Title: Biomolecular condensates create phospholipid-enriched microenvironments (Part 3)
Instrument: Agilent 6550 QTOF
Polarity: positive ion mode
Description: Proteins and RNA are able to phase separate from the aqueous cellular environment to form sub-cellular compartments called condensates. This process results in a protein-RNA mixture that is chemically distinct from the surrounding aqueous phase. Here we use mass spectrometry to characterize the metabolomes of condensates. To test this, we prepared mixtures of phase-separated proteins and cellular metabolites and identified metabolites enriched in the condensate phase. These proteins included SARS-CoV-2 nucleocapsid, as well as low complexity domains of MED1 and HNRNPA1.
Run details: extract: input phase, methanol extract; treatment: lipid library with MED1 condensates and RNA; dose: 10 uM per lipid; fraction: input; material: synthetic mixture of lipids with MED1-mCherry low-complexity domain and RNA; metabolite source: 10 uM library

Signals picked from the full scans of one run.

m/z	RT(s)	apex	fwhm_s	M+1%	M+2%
179.069	1080	2.3e3	4	-	-
433.005	1081	3.9e4	45	13	-
485.011	1081	1.4e4	53	-	-
463.029	1081	9.5e3	60	-	-
455.063	1081	5.7e3	70	-	-
775.060	1081	3.5e3	75	-	-
345.201	1081	2.8e3	13	-	-
590.988	1081	2.2e3	23	-	-
231.095	1081	2.1e3	28	-	-
257.075	1081	2.1e3	12	-	-
449.000	1082	1.1e4	47	-	-
352.005	1082	9.1e3	46	-	-
463.168	1082	5.4e3	62	-	-
597.011	1082	4.8e3	39	-	-
598.956	1082	4.6e3	66	-	-
740.063	1082	4.0e3	105	-	-
241.004	1083	3.7e4	60	6	-
218.937	1083	2.9e4	102	-	-
531.003	1083	6.9e3	41	-	-
285.108	1083	3.2e3	88	-	-
323.157	1083	3.1e3	24	-	-
374.963	1083	2.5e3	20	-	-
413.155	1083	1.6e3	6	-	-
313.236	1084	1.6e4	150	-	-
120.987	1084	1.2e4	74	-	-
341.241	1084	3.0e3	10	-	-
554.992	1084	2.7e3	89	-	-
371.286	1084	2.6e3	10	-	-
464.995	1084	2.6e3	38	-	-
665.011	1084	2.0e3	6	-	-
226.988	1085	3.5e4	62	7	-
187.999	1085	2.4e4	64	-	-
425.289	1085	1.9e4	119	-	-
76.997	1085	1.8e4	85	-	-
335.184	1085	6.8e3	17	-	-
311.254	1085	5.3e3	16	-	-
254.983	1085	4.9e3	63	-	-
731.096	1085	4.3e3	109	-	-
386.969	1085	3.6e3	56	-	-
519.155	1085	3.5e3	64	-	-
326.940	1085	3.3e3	76	-	-
204.122	1085	3.0e3	13	-	-
435.032	1085	2.5e3	26	-	-
261.221	1085	2.5e3	15	-	-
438.156	1085	2.4e3	21	-	-
300.223	1085	2.3e3	10	-	-
308.188	1085	2.0e3	7	-	-
284.994	1086	2.5e4	64	-	-
381.165	1086	2.3e4	87	-	-
515.008	1086	1.6e4	43	15	-
300.939	1086	4.9e3	72	-	-
468.971	1086	4.0e3	47	-	-
266.915	1086	3.4e3	74	-	-
405.011	1086	3.3e3	50	-	-
560.048	1086	2.4e3	39	-	-
339.002	1086	2.3e3	27	-	-
784.029	1086	2.3e3	22	-	-
712.411	1086	1.9e3	6	-	-
243.195	1086	1.7e3	13	-	-
403.008	1087	2.9e4	69	-	-
332.185	1087	1.4e4	135	-	-
292.960	1087	5.7e3	51	-	-
479.163	1087	4.3e3	61	-	-
641.051	1087	3.6e3	47	-	-
382.887	1087	3.5e3	84	-	-
353.171	1087	3.0e3	15	-	-
613.002	1087	2.9e3	40	-	-
486.927	1087	2.7e3	43	-	-
430.189	1087	2.5e3	50	-	-
620.938	1087	2.4e3	24	-	-
363.320	1087	1.9e3	11	-	-
361.021	1087	1.8e3	18	-	-
360.047	1088	1.5e4	122	-	-
313.064	1088	7.6e3	72	-	-
567.014	1088	5.8e3	49	-	-
451.168	1088	3.5e3	63	-	-
245.079	1088	3.2e3	99	-	-
361.162	1088	2.9e3	80	-	-
289.214	1088	2.2e3	17	-	-
301.250	1088	2.2e3	12	-	-
599.001	1088	1.9e3	13	-	-
395.042	1089	2.4e4	80	-	-
140.959	1089	1.9e4	86	-	-
88.978	1089	6.3e3	88	-	-
339.066	1089	6.3e3	125	-	-
261.145	1089	4.4e3	118	-	-
471.058	1089	3.5e3	86	-	-
575.043	1089	2.6e3	49	-	-
179.070	1089	2.5e3	6	-	-
300.220	1089	2.3e3	11	-	-
285.131	1089	2.1e3	19	-	-
366.997	1090	1.3e4	56	-	-
289.141	1090	1.1e4	134	-	-
369.166	1090	1.1e4	85	-	-
327.212	1090	5.9e3	10	-	-
189.000	1090	5.1e3	63	-	-
300.988	1090	3.0e3	56	-	-
382.942	1090	2.8e3	50	-	-
250.184	1090	2.6e3	13	-	-
275.198	1090	2.2e3	18	-	-
